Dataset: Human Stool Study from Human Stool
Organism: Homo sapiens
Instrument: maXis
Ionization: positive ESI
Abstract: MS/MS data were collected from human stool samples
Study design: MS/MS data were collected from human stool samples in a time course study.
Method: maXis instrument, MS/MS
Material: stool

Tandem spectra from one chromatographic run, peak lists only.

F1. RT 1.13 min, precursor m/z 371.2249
strong (>30%): 187.107
medium (5-30%): 121.885 125.130 140.987 151.006 157.136 158.135 184.076 188.108 213.070 255.119 263.059 264.102 352.105

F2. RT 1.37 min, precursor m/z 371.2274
strong (>30%): 157.134 187.109
medium (5-30%): 101.957 110.110 125.034 135.075 141.104 149.858 182.080 185.132 185.164 188.112 240.051 353.089

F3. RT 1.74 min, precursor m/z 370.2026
strong (>30%): 187.110
medium (5-30%): 136.078 152.004 155.098 157.134 166.055 193.138 229.155 263.998 275.146 285.241 318.110 327.159 327.225

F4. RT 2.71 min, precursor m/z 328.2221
strong (>30%): 103.057 120.081
medium (5-30%): 97.042 119.049 121.085 136.074 139.084 198.025 215.144 226.093 226.126 229.154 300.121 326.159

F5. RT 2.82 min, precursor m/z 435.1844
strong (>30%): 435.183
medium (5-30%): 86.100 120.040 120.079 123.073 129.103 217.140 237.135 250.042 275.067 334.202 345.130 361.146 389.123

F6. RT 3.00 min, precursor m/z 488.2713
strong (>30%): 143.117 171.112
medium (5-30%): 102.056 132.104 133.102 169.059 189.122 199.124 253.138 254.086 254.149 282.155 285.165 300.158

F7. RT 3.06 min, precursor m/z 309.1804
strong (>30%): 251.091 252.094 309.177
medium (5-30%): 119.050 129.110 136.075 137.102 139.038 174.130 174.149 175.040 207.066 209.129 227.114

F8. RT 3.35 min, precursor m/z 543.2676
strong (>30%): 110.072 279.134
medium (5-30%): 171.150 195.088 237.134 280.136 324.130 336.202 393.223 439.157 440.162 482.199 510.192 522.265

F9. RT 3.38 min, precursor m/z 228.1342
strong (>30%): 154.066 181.075 199.087
medium (5-30%): 97.970 127.053 128.051 153.060 155.065 181.110 182.078 183.086 200.088
weak (<5%): 145.064 209.064

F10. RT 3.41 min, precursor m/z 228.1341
strong (>30%): 154.065 181.077 199.085
medium (5-30%): 130.065 139.054 155.065 156.967 179.058 182.078
weak (<5%): 124.029 137.064 173.117 181.028 195.110

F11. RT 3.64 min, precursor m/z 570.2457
strong (>30%): 156.012 285.020
medium (5-30%): 108.045 157.013 158.006 286.022 287.017
weak (<5%): 92.051 136.076 223.107 288.019

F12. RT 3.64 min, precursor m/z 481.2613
strong (>30%): 481.261
medium (5-30%): 120.080 136.077 141.062 156.010 157.101 182.074 215.139 224.119 233.030 250.114 262.109 342.973 351.161
